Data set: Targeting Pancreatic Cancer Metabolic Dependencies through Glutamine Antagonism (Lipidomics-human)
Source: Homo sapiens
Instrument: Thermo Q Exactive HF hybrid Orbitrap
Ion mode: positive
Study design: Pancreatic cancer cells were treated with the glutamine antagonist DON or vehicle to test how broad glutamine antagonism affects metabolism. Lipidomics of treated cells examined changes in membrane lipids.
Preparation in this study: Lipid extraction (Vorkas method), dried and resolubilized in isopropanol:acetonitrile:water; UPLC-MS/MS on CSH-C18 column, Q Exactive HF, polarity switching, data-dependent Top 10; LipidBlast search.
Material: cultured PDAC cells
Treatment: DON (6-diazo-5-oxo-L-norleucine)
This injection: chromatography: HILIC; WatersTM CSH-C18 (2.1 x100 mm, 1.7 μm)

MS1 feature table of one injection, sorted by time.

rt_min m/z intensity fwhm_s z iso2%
6.90 271.0228 4.7e4 17 - -
6.90 77.7558 4.6e4 9 - -
6.90 204.0420 4.5e4 15 - -
6.90 556.1715 4.0e4 16 - -
6.90 121.5260 3.9e4 16 - -
6.90 93.4836 3.8e4 13 - -
6.90 121.5068 3.7e4 12 - -
6.90 77.7609 3.4e4 16 - -
6.90 93.4827 3.4e4 14 - -
6.90 77.7838 3.2e4 8 - -
6.90 403.1058 3.2e4 12 - -
6.90 77.7479 3.2e4 21 - -
6.90 77.7101 3.1e4 17 - -
6.90 540.1940 3.0e4 11 - -
6.90 77.7283 2.9e4 10 - -
6.90 77.8009 2.9e4 11 - -
6.90 216.0399 2.7e4 12 - -
6.90 77.7392 2.6e4 8 - -
6.90 296.1132 2.4e4 10 - -
6.90 143.0107 2.3e4 21 - -
6.92 140.0793 1.4e5 17 - -
6.92 121.4479 1.3e5 6 - -
6.92 77.7664 1.3e5 11 - -
6.92 103.0355 1.1e5 11 - -
6.92 121.5361 1.1e5 6 - -
6.92 77.7777 1.1e5 11 - -
6.92 199.1163 7.2e4 16 - -
6.92 175.1162 7.1e4 16 - -
6.92 103.0742 7.0e4 13 - -
6.92 77.7212 6.6e4 6 - -
6.92 544.2170 5.1e4 12 - -
6.92 128.1077 5.1e4 17 - -
6.92 121.4264 5.0e4 16 - -
6.92 244.0633 4.7e4 16 - -
6.92 415.0595 4.2e4 19 - -
6.92 786.5985 4.2e4 20 - -
6.92 121.4751 4.1e4 13 - -
6.92 102.0554 4.1e4 25 - -
6.92 255.0861 3.8e4 19 - -
6.92 121.4652 3.8e4 11 - -
